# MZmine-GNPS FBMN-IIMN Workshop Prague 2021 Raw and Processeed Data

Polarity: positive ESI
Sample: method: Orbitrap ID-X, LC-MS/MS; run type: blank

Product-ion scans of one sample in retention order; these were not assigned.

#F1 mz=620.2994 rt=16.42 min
strong (>30%): 561.2855 519.2398 459.2179
medium (5-30%): 620.2993 605.2755 588.2728 560.2779 545.2544 533.2585 487.2168 461.2333 460.2259
weak (<5%): 473.2333

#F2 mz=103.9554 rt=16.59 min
strong (>30%): 60.0806
medium (5-30%): 62.9288 58.0650

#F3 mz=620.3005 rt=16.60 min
strong (>30%): 561.2850 519.2391 459.2177
medium (5-30%): 604.4461 588.2759 560.2853 460.2261 215.9697 85.9064 81.0451

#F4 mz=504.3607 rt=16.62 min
strong (>30%): 347.1768 291.1145
medium (5-30%): 403.2393 235.0514 136.9604 103.9879
weak (<5%): 331.9965 303.2252 169.1808

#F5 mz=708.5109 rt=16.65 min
strong (>30%): 551.3369 495.2731 439.2101
medium (5-30%): 708.5052 133.0878 89.0607
weak (<5%): 607.3986

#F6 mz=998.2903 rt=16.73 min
strong (>30%): 359.0285 355.0699 299.0622 285.0103 268.9785
medium (5-30%): 344.9773 341.0181 324.9869 303.0212 283.0295 281.0522 267.0005 227.0238 225.0430 223.0641 221.0832 167.0558 149.0448 114.0735
weak (<5%): 437.2533 335.0427 182.1067

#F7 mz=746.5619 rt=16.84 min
strong (>30%): 133.0885 89.0613
medium (5-30%): 89.0544 87.0457
weak (<5%): 177.1146

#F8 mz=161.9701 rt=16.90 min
strong (>30%): 147.1044 146.0965 144.9966 144.1197 87.1140 52.0197

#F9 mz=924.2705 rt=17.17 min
strong (>30%): 359.0285 355.0696 299.0621 285.0103 225.0432 149.0447
medium (5-30%): 344.9775 341.0185 339.0398 324.9864 303.0203 283.0294 281.0520 268.9788 266.9989 239.0952 227.0228 223.0643 167.0555
weak (<5%): 834.5058 342.9947 114.0734

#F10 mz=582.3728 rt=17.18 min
strong (>30%): 467.2346 397.1567 282.2795
medium (5-30%): 537.3124 327.0778 299.3060 281.2953

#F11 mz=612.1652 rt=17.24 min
strong (>30%): 355.0694 299.0619 285.0100 281.0518 225.0432 223.0639
medium (5-30%): 311.3142 310.3114 283.2829 283.0315 282.2792 268.9789 227.0226 91.0571

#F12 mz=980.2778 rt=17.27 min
strong (>30%): 359.0288 355.0702 341.0191 299.0627 285.0104 281.0516 239.0954 225.0428 221.0846 149.0446
medium (5-30%): 423.0033 418.9953 344.9767 268.9777 227.0232 167.0555 134.9075

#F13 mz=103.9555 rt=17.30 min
strong (>30%): 60.0805
medium (5-30%): 62.9287 58.0649

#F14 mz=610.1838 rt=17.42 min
strong (>30%): 355.0696 310.3105 299.0618 285.0097 282.2794 239.0949 221.0844 149.0444 91.0568
medium (5-30%): 418.9952 400.9850 344.9765 327.3362 309.3259 303.0203 299.3055 281.2955 281.0511 268.9783 225.0432 167.0552 114.0728

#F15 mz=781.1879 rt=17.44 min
strong (>30%): 781.1865 362.0262 361.0257 358.0681 357.0678 302.0602 301.0598 300.0624 299.0619 288.0076 287.0075 286.0104 285.0099 149.0445 91.0569
medium (5-30%): 363.0242 360.0270 359.0670 356.0699 283.0486 270.9761 223.0637

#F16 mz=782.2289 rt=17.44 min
strong (>30%): 363.0242 362.0252 361.0260 359.0652 358.0672 357.0678 303.0571 302.0597 301.0592 300.0626 299.0617 289.0067 288.0072 287.0075 286.0105 285.0100 283.0488 227.0409 225.0625 149.0444 91.0570
medium (5-30%): 356.0697

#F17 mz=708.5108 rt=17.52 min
strong (>30%): 552.3405 496.2764 495.2746 440.2130
medium (5-30%): 608.4088 551.3349 439.2105 133.0866 89.0603
weak (<5%): 354.0855 337.6976 326.9357 220.9929

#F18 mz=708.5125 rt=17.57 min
strong (>30%): 551.3373 495.2733
medium (5-30%): 439.2105 383.1465 89.0608
weak (<5%): 607.4010

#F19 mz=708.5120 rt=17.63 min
strong (>30%): 551.3380 495.2740 439.2108
medium (5-30%): 607.3998 383.1475 89.0609
weak (<5%): 708.5073 133.0879

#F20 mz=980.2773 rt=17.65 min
strong (>30%): 359.0281 344.9748 299.0623 285.0095 281.0523 239.0947 225.0431 221.0847 167.0555 149.0447
medium (5-30%): 904.8654 461.2832 418.9961 415.0334 355.0693 342.9947 341.0176 331.0478 315.0319 268.9794 244.2495 227.0230

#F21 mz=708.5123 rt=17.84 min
strong (>30%): 551.3378 495.2740
medium (5-30%): 607.4017 439.2107 383.1478

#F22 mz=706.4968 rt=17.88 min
strong (>30%): 551.3372 495.2734 439.2104
medium (5-30%): 383.1473
weak (<5%): 607.4011

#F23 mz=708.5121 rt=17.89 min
strong (>30%): 551.3372 495.2733
medium (5-30%): 607.4006 439.2103 383.1469

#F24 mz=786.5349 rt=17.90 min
strong (>30%): 495.2652 439.2030 124.0869
medium (5-30%): 551.3274 383.1405 122.0965
weak (<5%): 184.0733

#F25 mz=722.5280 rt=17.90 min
strong (>30%): 551.3374 495.2731
medium (5-30%): 607.3977 439.2112 133.0873 89.0608
weak (<5%): 722.5183 137.9833

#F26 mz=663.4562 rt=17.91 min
strong (>30%): 495.2648 439.2027
medium (5-30%): 551.3270 383.1405

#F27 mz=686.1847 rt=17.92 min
strong (>30%): 355.0697 299.0619 285.0101 281.0517 225.0431 223.0638
medium (5-30%): 359.0284 341.0180 283.0306 268.9787 227.0222 149.0446 91.0571
weak (<5%): 429.0884

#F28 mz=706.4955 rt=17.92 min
strong (>30%): 551.3384 495.2746 439.2114
medium (5-30%): 383.1478
weak (<5%): 607.4020

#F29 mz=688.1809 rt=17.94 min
strong (>30%): 357.0678 355.0695 301.0601 300.0628 299.0620 287.0078 285.0103 281.0515 225.0428 223.0637 91.0571
medium (5-30%): 361.0257 359.0282 356.0699 286.0104 283.0490 282.0525 268.9782 227.0415 227.0212 226.0437 224.0650

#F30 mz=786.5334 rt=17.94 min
strong (>30%): 495.2666 439.2042 124.0868
medium (5-30%): 551.3289 383.1418 122.0964
weak (<5%): 184.0736

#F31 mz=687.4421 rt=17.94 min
strong (>30%): 687.4426 356.0704 355.0696 300.0628 299.0620 286.0103 285.0102 282.0524 281.0516 226.0434 225.0431 224.0643 223.0638 91.0570
medium (5-30%): 360.0286 359.0283 342.0182 269.9788 268.9787 228.0226 227.0224 149.0446

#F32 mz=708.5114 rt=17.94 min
strong (>30%): 551.3373 495.2733
medium (5-30%): 607.4006 439.2104 383.1470

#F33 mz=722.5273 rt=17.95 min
strong (>30%): 551.3375 495.2731 439.2102
medium (5-30%): 722.5219 607.4016 383.1460 133.0869 89.0608

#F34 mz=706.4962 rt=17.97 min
strong (>30%): 495.2735 439.2104
medium (5-30%): 551.3373 383.1471
weak (<5%): 607.4006

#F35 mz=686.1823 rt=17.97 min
strong (>30%): 355.0699 299.0620 285.0102 281.0521 225.0433 223.0639
medium (5-30%): 429.0884 359.0282 341.0195 268.9783 227.0228 149.0450 91.0573
weak (<5%): 569.3071 486.9966 339.0346 303.0220

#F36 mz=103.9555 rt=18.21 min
strong (>30%): 62.9287 60.0805
medium (5-30%): 59.0728 58.0649

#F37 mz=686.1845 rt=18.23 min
strong (>30%): 359.0279 355.0692 299.0617 285.0096 281.0512 225.0430 223.0636
medium (5-30%): 429.0887 418.9954 341.0177 283.0309 268.9782 227.0221 167.0553 149.0447 91.0571
weak (<5%): 344.9749

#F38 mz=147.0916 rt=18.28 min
strong (>30%): 64.9269
medium (5-30%): 123.9641 105.9535

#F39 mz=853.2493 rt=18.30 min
strong (>30%): 361.0257 360.0279 359.0278 358.0680 357.0672 356.0697 355.0692 301.0593 300.0622 299.0614 287.0075 286.0100 285.0097 281.0513 225.0426 149.0444 91.0569
medium (5-30%): 362.0262 282.0515 268.9782 223.0635 167.0550

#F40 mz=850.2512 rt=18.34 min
strong (>30%): 359.0280 355.0694 299.0618 285.0099 281.0517
medium (5-30%): 344.9760 341.0178 324.9864 303.0204 283.0308 268.9786 227.0224 225.0431 223.0639 221.0847 167.0555 149.0448 91.0572
weak (<5%): 342.9968 266.9998 239.0951

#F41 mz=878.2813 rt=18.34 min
strong (>30%): 542.1205 541.1198
medium (5-30%): 616.1407 615.1386 468.1022 467.1014 359.0564 211.0189 137.0000
weak (<5%): 360.0564 285.0386

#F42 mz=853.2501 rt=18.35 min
strong (>30%): 361.0259 360.0284 359.0281 358.0677 357.0674 356.0701 355.0695 301.0596 300.0626 299.0618 287.0076 286.0103 285.0100 225.0427 149.0446 91.0570
medium (5-30%): 362.0262 341.0184 282.0521 281.0514 268.9784 223.0635

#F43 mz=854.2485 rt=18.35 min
strong (>30%): 362.0269 361.0267 360.0295 359.0284 358.0685 357.0684 356.0707 355.0702 301.0605 300.0632 299.0626 287.0085 286.0110 285.0108 225.0432 223.0641 167.0556 91.0572
medium (5-30%): 363.0245 302.0607 270.9768 149.0449

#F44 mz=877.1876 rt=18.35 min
strong (>30%): 541.1195
medium (5-30%): 615.1385 467.1009 359.0556 211.0187 136.9996

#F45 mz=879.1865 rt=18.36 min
strong (>30%): 543.1185 542.1199 541.1201
medium (5-30%): 617.1378 616.1417 615.1395 469.1004 468.1027 467.1021 359.0589 285.0394 211.0191 137.0001

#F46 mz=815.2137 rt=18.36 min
strong (>30%): 359.0275 355.0697 299.0623 285.0105 281.0519 268.9790 239.0954 221.0846 149.0446 91.0571
medium (5-30%): 802.8724 489.7746 418.9969 344.9759 341.0204 225.0428 179.8331 167.0555 114.0735 111.8488

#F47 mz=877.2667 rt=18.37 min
strong (>30%): 541.1199
medium (5-30%): 615.1386 467.1015 359.0555 211.0191 137.0001

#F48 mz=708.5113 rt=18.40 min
strong (>30%): 551.3372 495.2733 439.2104
medium (5-30%): 708.5048 607.3996 383.1468

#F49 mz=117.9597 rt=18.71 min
strong (>30%): 59.0727 58.0649
medium (5-30%): 94.9432 76.9326 59.9300

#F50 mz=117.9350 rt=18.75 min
strong (>30%): 59.0727 58.0649
medium (5-30%): 94.9432 76.9327 59.9300

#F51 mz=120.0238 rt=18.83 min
strong (>30%): 97.0072 78.9967 78.9302
medium (5-30%): 120.0233 96.9408 72.9367 61.9275 60.9863 59.9300 59.0727 58.0649
weak (<5%): 102.0910

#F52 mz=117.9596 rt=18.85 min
strong (>30%): 59.0731 58.0653
medium (5-30%): 94.9438 76.9331 59.9304

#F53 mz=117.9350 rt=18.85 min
strong (>30%): 59.0727 58.0649
medium (5-30%): 94.9432 76.9326 59.9300

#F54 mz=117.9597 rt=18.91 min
strong (>30%): 59.0727 58.0649
medium (5-30%): 94.9433 76.9327 59.9300

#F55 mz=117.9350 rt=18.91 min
strong (>30%): 59.0727 58.0649
medium (5-30%): 94.9432 76.9327 59.9300

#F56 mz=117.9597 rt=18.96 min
strong (>30%): 59.0727 58.0649
medium (5-30%): 94.9432 76.9326 59.9300

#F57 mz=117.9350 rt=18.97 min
strong (>30%): 59.0727 58.0649
medium (5-30%): 94.9432 76.9327 59.9300

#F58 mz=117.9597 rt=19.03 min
strong (>30%): 59.0727 58.0649
medium (5-30%): 94.9432 76.9326 59.9300

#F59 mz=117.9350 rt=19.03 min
strong (>30%): 59.0731 58.0653
medium (5-30%): 94.9439 76.9332 59.9304

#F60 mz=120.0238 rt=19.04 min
strong (>30%): 97.0073 78.9967 78.9302
medium (5-30%): 120.0236 102.0128 96.9408 61.9276 60.9863 59.9301 58.0649
weak (<5%): 55.9343

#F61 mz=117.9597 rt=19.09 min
strong (>30%): 59.0727 58.0649
medium (5-30%): 94.9432 76.9327 59.9300

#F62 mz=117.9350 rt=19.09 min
strong (>30%): 59.0731 58.0653
medium (5-30%): 94.9439 76.9332 59.9304

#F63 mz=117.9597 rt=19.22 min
strong (>30%): 59.0728 58.0650
medium (5-30%): 94.9433 76.9327 59.9301
